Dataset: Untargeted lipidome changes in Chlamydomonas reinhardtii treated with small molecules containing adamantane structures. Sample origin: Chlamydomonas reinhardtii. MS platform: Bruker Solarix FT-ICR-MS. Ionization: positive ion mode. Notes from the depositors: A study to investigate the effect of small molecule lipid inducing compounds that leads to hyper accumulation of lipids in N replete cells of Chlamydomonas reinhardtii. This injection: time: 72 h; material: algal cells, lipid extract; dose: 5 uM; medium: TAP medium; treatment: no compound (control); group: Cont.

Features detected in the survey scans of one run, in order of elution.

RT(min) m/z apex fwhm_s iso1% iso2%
32.46 646.536 1.7e6 4 - -
32.47 1945.049 2.9e6 9 - -
32.51 1924.163 3.0e6 7 - -
32.52 646.409 2.6e6 6 - -
32.55 646.462 2.5e6 3 - -
32.55 645.994 2.0e6 5 - -
32.65 1936.695 5.7e6 36 - -
32.66 646.995 1.6e6 5 - -
32.68 646.020 1.9e6 5 - -
32.71 1928.361 4.3e6 36 - -
32.79 645.985 1.7e6 5 - -
32.81 646.447 1.7e6 7 - -
32.85 646.465 1.9e6 4 - -
32.86 1932.519 5.2e6 36 - -
32.86 1940.892 4.7e6 23 - -
32.89 646.429 2.2e6 3 - -
32.89 645.963 1.8e6 6 - -
32.91 739.586 4.2e6 17 - -
32.91 1924.215 3.0e6 44 - -
32.94 789.848 1.9e6 7 - -
32.96 739.576 4.5e6 3 - -
32.97 646.544 2.6e6 6 - -
33.06 789.852 8.0e6 5 - -
33.08 1940.884 4.5e6 11 - -
33.09 788.807 2.6e6 22 - -
33.13 394.435 1.7e6 3 - -
33.17 789.867 1.7e6 7 - -
33.24 1928.378 4.4e6 33 - -
33.24 646.463 2.9e6 4 - -
33.26 1936.708 5.8e6 33 - -
33.26 1924.228 2.9e6 23 - -
33.26 740.577 2.0e6 7 - -
33.27 663.418 1.9e6 9 - -
33.28 646.994 1.8e6 4 - -
33.29 647.046 1.7e6 5 - -
33.33 1932.533 5.2e6 33 - -
33.33 1940.899 4.6e6 21 - -
33.36 646.527 2.7e6 9 - -
33.38 738.610 7.5e6 28 - -
33.49 646.936 2.0e6 5 - -
33.49 764.625 1.9e6 14 - -
33.58 740.587 3.0e6 29 - -
33.58 1945.132 2.8e6 12 - -
33.63 1928.358 4.3e6 7 - -
33.65 646.971 2.0e6 5 - -
33.66 765.600 2.1e6 51 - -
33.69 765.559 2.6e6 7 - -
33.69 646.641 2.3e6 3 - -
33.71 1940.920 4.6e6 10 - -
33.71 722.464 1.9e6 86 - -
33.74 1924.252 2.9e6 12 - -
33.81 764.509 2.2e6 135 - -
33.81 663.420 1.7e6 29 - -
33.83 646.089 2.0e6 5 - -
33.85 646.148 2.2e6 5 - -
33.87 765.588 2.2e6 13 - -
33.90 646.633 1.9e6 7 - -
33.91 646.592 2.3e6 4 - -
33.91 740.508 1.8e6 116 - -
33.95 646.652 2.9e6 3 - -
33.96 740.550 2.0e6 7 - -
34.01 740.575 3.2e6 5 - -
34.03 740.588 3.7e6 87 - -
34.07 788.848 2.4e6 16 - -
34.09 646.052 1.9e6 5 - -
34.09 722.464 1.7e6 78 - -
34.12 1924.260 3.0e6 41 - -
34.14 646.495 2.7e6 5 - -
34.14 369.300 2.6e6 122 - -
34.14 646.962 2.0e6 5 - -
34.17 739.505 6.8e6 126 - -
34.17 369.785 3.9e6 124 - -
34.19 646.071 2.0e6 7 - -
34.29 764.596 3.8e6 128 - -
34.29 796.631 3.4e6 96 - -
34.29 765.511 2.4e6 13 - -
34.29 646.594 2.4e6 3 - -
34.32 712.544 2.2e6 7 - -
34.32 788.847 2.2e6 3 - -
34.35 797.625 1.7e6 5 - -
34.37 765.599 2.4e6 61 - -
34.37 646.708 1.7e6 6 - -
34.38 1940.926 4.7e6 41 - -
34.38 1928.399 4.3e6 41 - -
34.38 1945.139 3.0e6 41 - -
34.41 1936.732 5.7e6 43 - -
34.42 797.634 1.9e6 5 - -
34.49 796.590 2.1e6 98 - -
34.50 1924.295 3.0e6 27 - -
34.53 645.970 2.3e6 7 - -
34.53 764.624 1.8e6 11 - -
34.57 712.545 2.7e6 9 48 -
34.57 645.533 2.1e6 5 - -
34.57 663.418 1.7e6 19 - -
34.59 1932.593 5.2e6 27 - -
34.59 1928.435 4.4e6 27 - -
34.62 1936.769 5.6e6 27 - -
34.63 1928.472 4.1e6 5 - -
34.65 1940.963 4.8e6 27 - -
34.65 1945.177 2.8e6 27 - -
34.65 646.486 2.1e6 4 - -
34.67 764.556 3.0e6 142 - -
34.69 646.514 1.8e6 3 - -
34.71 646.037 2.8e6 4 - -
34.72 712.544 2.9e6 7 - -
34.81 712.547 3.3e6 14 - -
34.81 740.550 1.7e6 7 - -
34.82 1936.815 5.5e6 3 - -
34.82 1945.224 2.7e6 3 - -
34.83 1932.639 5.0e6 3 - -
34.83 646.021 2.8e6 3 - -
34.83 645.558 2.1e6 5 42 -
34.85 712.595 1.7e6 118 - -
34.91 764.632 2.0e6 3 - -
34.92 1940.977 4.5e6 9 - -
34.92 713.572 1.8e6 64 - -
34.94 1932.606 5.1e6 9 - -
34.98 646.563 2.1e6 4 - -
34.99 1945.188 2.8e6 9 - -
35.00 1936.781 5.6e6 9 - -
35.00 646.147 3.0e6 5 - -
35.00 645.683 2.2e6 5 - -
35.01 646.587 1.7e6 5 - -
35.04 1924.303 2.9e6 15 - -
35.06 1945.164 2.9e6 5 - -
35.07 1936.755 5.7e6 5 - -
35.07 1928.444 4.2e6 15 - -
35.08 646.280 2.1e6 5 - -
35.09 740.577 2.0e6 7 - -
35.11 712.568 3.9e6 62 - -
35.12 712.495 1.9e6 128 - -
35.13 739.613 3.1e6 47 - -
35.14 1945.136 2.9e6 13 - -
35.14 713.571 1.8e6 46 42 -
35.19 712.543 3.0e6 4 - -
35.21 646.466 1.9e6 4 - -
35.22 712.553 2.9e6 5 - -
35.22 646.857 2.0e6 5 - -
35.22 645.925 1.9e6 5 - -
35.28 713.548 1.7e6 33 - -
35.34 712.543 3.5e6 4 - -
35.37 663.413 1.7e6 7 - -
35.38 712.567 3.3e6 51 - -
35.42 1928.440 4.4e6 18 - -
35.47 1940.969 4.6e6 18 - -
35.50 646.348 2.4e6 7 - -
35.50 645.882 1.9e6 7 - -
35.50 646.814 1.8e6 7 - -
35.54 1924.299 3.0e6 18 - -
35.55 1936.775 5.7e6 18 - -
35.55 1932.605 5.2e6 7 - -
35.57 663.418 1.7e6 16 - -
35.62 722.463 1.9e6 44 - -
35.69 646.435 3.1e6 8 60 -
35.70 1940.985 4.8e6 33 - -
35.71 646.883 1.7e6 5 - -
35.72 646.900 2.3e6 6 - -
35.73 712.545 2.6e6 9 - -
35.75 1945.188 2.8e6 32 - -
35.75 646.409 1.8e6 6 80 -
35.82 646.303 1.8e6 4 - -
35.83 663.420 1.7e6 15 - -
35.88 646.423 2.2e6 5 - -
35.90 739.548 2.4e6 47 - -
35.93 1936.780 6.0e6 32 - -
35.96 1928.444 4.3e6 32 - -
35.96 646.439 2.2e6 3 - -
35.99 1932.603 5.3e6 32 - -
36.00 646.946 2.0e6 3 - -
36.01 646.519 1.9e6 5 - -
36.04 1924.302 2.9e6 32 - -
36.04 765.598 1.7e6 16 - -
36.06 1940.963 4.6e6 11 - -
36.13 1928.468 4.2e6 11 - -
36.16 1932.626 5.1e6 11 - -
36.16 646.544 2.6e6 5 - -
36.16 647.012 2.2e6 3 - -
36.16 646.078 2.1e6 3 55 -
36.18 1945.211 2.8e6 11 - -
36.29 738.545 3.4e6 17 - -
36.32 646.671 2.6e6 7 - -
36.43 1924.288 2.9e6 21 - -
36.43 1945.174 2.9e6 21 - -
36.52 1932.588 5.2e6 21 - -
36.55 646.648 2.4e6 4 - -
36.55 663.418 1.7e6 32 - -
36.56 738.544 2.6e6 12 - -
36.57 1936.765 5.6e6 21 - -
36.57 1928.430 4.3e6 21 - -
36.64 1928.457 4.3e6 9 - -
36.64 646.298 1.8e6 5 - -
36.70 1940.988 4.5e6 10 - -
36.71 1936.794 5.6e6 9 - -
36.72 1945.197 2.8e6 17 - -
36.84 1932.588 5.3e6 5 - -
36.84 1928.423 4.4e6 7 - -
36.84 1924.282 3.0e6 7 - -
36.85 1936.789 5.6e6 4 - -
36.86 646.720 2.1e6 3 - -
36.89 1932.618 5.2e6 4 - -
36.89 1924.319 2.9e6 7 - -
36.92 1941.011 4.5e6 10 - -
36.93 1932.644 5.0e6 7 - -
36.93 1928.483 4.2e6 7 - -
36.95 646.518 2.5e6 5 - -
36.95 646.051 2.1e6 4 - -
36.95 646.986 2.0e6 3 - -
37.05 1932.605 5.1e6 9 - -
37.07 663.419 1.8e6 160 - -
37.11 1924.306 2.9e6 7 - -
37.13 1928.448 4.3e6 9 - -
37.13 1945.198 2.8e6 9 - -
37.14 1940.979 4.5e6 9 - -
37.14 646.853 1.8e6 6 - -
37.16 1936.784 5.6e6 9 - -
37.30 1936.726 5.7e6 23 - -
37.30 1928.395 4.3e6 15 - -
37.34 646.349 1.9e6 4 - -
37.41 1940.902 4.7e6 19 - -
37.42 1932.557 5.0e6 16 - -
37.43 1924.255 2.9e6 19 - -
37.46 1940.930 4.6e6 17 - -
37.46 1945.140 2.9e6 15 - -
37.46 738.568 1.7e6 9 - -
37.47 1945.115 2.7e6 14 - -
37.55 738.580 2.0e6 7 - -
37.56 646.420 2.8e6 4 - -
37.56 646.885 2.2e6 5 - -
37.59 646.393 2.6e6 6 - -
37.59 646.863 1.9e6 5 - -
37.64 646.505 1.7e6 7 - -
37.68 738.580 2.0e6 38 - -
37.69 1932.487 5.2e6 13 - -
37.81 1945.084 3.0e6 29 - -
37.94 646.892 2.7e6 5 - -
37.94 646.425 2.1e6 5 - -
37.96 646.905 2.4e6 6 - -
38.02 1936.686 5.7e6 14 - -
38.02 765.980 1.8e6 5 - -
38.08 1932.509 5.2e6 14 - -
38.08 1940.884 4.6e6 15 - -
38.08 1924.212 3.1e6 15 - -
38.13 647.435 1.7e6 3 - -
38.15 1940.918 4.5e6 15 - -
38.17 646.869 2.7e6 7 - -
38.17 646.403 2.2e6 8 - -
38.17 647.335 2.1e6 7 - -
38.19 1924.244 3.0e6 15 - -
38.20 1928.387 4.4e6 15 - -
38.24 646.497 1.9e6 7 - -
38.26 647.442 1.8e6 4 - -
38.26 646.508 1.8e6 6 - -
38.29 647.005 2.3e6 6 - -
38.29 646.537 1.9e6 5 - -
38.29 647.470 1.8e6 5 - -
38.32 1936.723 5.7e6 15 - -
38.32 1945.132 2.9e6 15 - -
38.37 1940.889 4.7e6 5 - -
38.39 1932.519 5.1e6 5 - -
38.39 1945.105 2.7e6 5 - -
38.43 1928.359 4.4e6 5 - -
38.47 647.413 2.2e6 5 - -
38.54 646.924 2.7e6 5 - -
38.63 1940.870 4.6e6 11 - -
38.63 646.911 2.5e6 7 - -
38.65 1928.341 4.4e6 11 - -
38.65 646.870 2.1e6 4 - -
38.69 646.964 2.7e6 4 - -
38.71 1936.664 5.6e6 4 - -
38.73 1932.487 5.0e6 4 - -
38.73 1940.859 4.5e6 4 - -
38.73 1928.336 4.5e6 4 - -
38.73 1924.197 2.8e6 4 - -
38.79 646.798 2.0e6 5 - -
38.80 1936.642 5.7e6 12 - -
38.81 1928.308 4.2e6 12 - -
38.88 647.328 2.1e6 6 - -
39.01 647.308 2.3e6 8 - -
39.02 1932.480 5.1e6 6 - -
39.02 1940.848 4.5e6 6 - -
39.06 1936.655 5.5e6 6 - -
39.07 1928.320 4.2e6 6 - -
39.12 765.811 1.8e6 9 - -
39.15 1924.204 3.0e6 34 - -
39.19 1945.073 2.8e6 12 - -
39.24 1936.687 5.7e6 27 - -
39.24 646.856 1.8e6 3 - -
39.36 1940.880 4.6e6 27 - -
39.39 646.371 1.9e6 6 - -
39.46 1932.508 5.1e6 27 - -
39.47 1945.097 2.9e6 21 - -
39.56 646.864 2.5e6 3 - -
39.56 647.331 1.8e6 3 - -
39.59 647.270 1.8e6 5 - -
39.61 1932.548 5.1e6 5 - -
39.61 1940.921 4.5e6 5 - -
39.65 647.035 1.7e6 5 - -
39.66 1924.244 3.0e6 11 - -
39.68 1928.386 4.3e6 11 - -
39.71 1936.724 5.6e6 11 - -
39.72 1936.676 5.8e6 13 - -
39.72 1932.499 5.2e6 13 - -
39.72 1928.339 4.4e6 13 - -
39.83 1945.112 3.0e6 18 - -
39.84 646.325 2.1e6 6 - -
39.88 1945.083 3.0e6 13 - -
39.90 646.852 2.6e6 7 - -
39.93 1932.528 5.0e6 10 - -
39.94 1924.226 3.0e6 18 - -
39.96 646.927 2.0e6 4 - -
39.98 1936.706 5.7e6 17 - -
40.02 1928.370 4.2e6 18 - -
40.03 1940.868 4.7e6 7 - -
40.18 1940.934 4.6e6 7 - -
40.20 647.081 1.8e6 7 - -
40.21 1945.148 3.0e6 7 - -
40.23 1932.563 5.3e6 7 - -
40.23 647.558 2.3e6 9 - -
40.29 766.451 1.7e6 4 - -
40.30 647.600 2.3e6 7 - -
40.30 646.667 2.2e6 5 - -
40.33 1936.712 5.8e6 3 - -
40.33 1932.535 5.1e6 3 - -
40.37 1932.575 5.0e6 11 - -
40.39 663.418 1.8e6 62 - -
40.40 1936.752 5.6e6 11 - -
40.43 1945.153 2.9e6 13 - -
40.45 1924.277 3.0e6 11 - -
40.49 1928.412 4.3e6 23 - -
40.52 1932.559 5.2e6 15 - -
40.54 647.115 2.6e6 3 - -
40.54 647.584 1.9e6 3 - -
40.54 646.649 1.9e6 3 108 -
40.60 647.564 1.8e6 4 - -
40.61 647.595 1.8e6 4 - -
40.73 1945.139 3.0e6 15 - -
40.78 647.566 2.0e6 5 - -
40.78 646.628 1.9e6 7 - -
40.82 1932.590 5.3e6 11 - -
40.82 1940.945 4.7e6 47 - -
40.84 1945.168 3.0e6 11 - -
40.88 1928.434 4.2e6 11 - -
40.94 1924.294 3.0e6 22 - -
41.06 1932.559 5.2e6 11 - -
41.06 1924.255 2.9e6 7 - -
41.22 647.129 2.1e6 5 - -
41.22 647.095 1.8e6 10 54 -
41.24 647.591 1.9e6 4 - -
41.36 1932.576 5.2e6 45 - -
41.36 647.214 2.4e6 5 - -
41.36 646.746 1.8e6 3 - -
41.36 766.474 1.7e6 9 - -
41.37 766.519 1.7e6 4 - -
41.43 1945.146 3.0e6 34 - -
41.43 647.584 2.0e6 5 - -
41.46 1928.394 4.2e6 6 - -
41.50 1924.256 2.8e6 4 - -
41.51 647.153 2.6e6 10 - -
41.53 1936.753 5.9e6 59 - -
41.55 647.650 2.2e6 6 - -
41.55 646.717 2.1e6 7 - -
41.56 647.207 2.3e6 3 - -
41.56 647.675 1.9e6 5 - -
41.57 1940.936 4.8e6 34 - -
41.59 1928.420 4.4e6 45 - -
41.68 647.198 2.3e6 5 - -
41.70 1924.277 2.9e6 34 - -
41.71 1936.705 5.7e6 5 - -
41.81 1924.291 2.8e6 13 - -
41.91 1932.586 5.3e6 13 - -
41.93 1936.761 5.8e6 13 - -
41.95 1940.953 4.6e6 13 - -
42.02 647.032 2.2e6 5 - -
42.04 1928.472 4.5e6 11 - -
42.08 1945.217 2.8e6 24 - -
42.21 647.507 2.1e6 4 - -
42.21 646.574 2.0e6 4 - -
42.27 647.009 2.6e6 16 - -
42.29 1924.342 3.0e6 26 - -
42.32 1941.010 4.7e6 43 - -
42.35 1936.812 5.8e6 26 - -
42.35 1932.638 5.2e6 26 - -
42.36 647.046 2.2e6 3 - -
42.41 1928.491 4.4e6 31 - -
42.41 647.488 2.0e6 4 - -
42.44 1924.358 3.0e6 19 - -
42.45 1945.237 2.9e6 9 - -
42.45 647.059 2.5e6 5 - -
42.47 647.507 2.1e6 9 - -
42.49 766.185 1.7e6 6 - -
42.53 1932.649 5.2e6 21 - -
42.55 646.952 1.7e6 5 - -
42.56 1945.215 2.8e6 11 - -
42.57 1936.823 5.8e6 21 - -
42.62 646.551 2.2e6 3 - -
42.69 647.063 2.8e6 7 - -
42.71 1945.179 3.0e6 9 - -
42.82 1940.977 4.8e6 43 - -
42.90 647.274 2.4e6 10 - -
42.90 646.799 1.9e6 5 - -
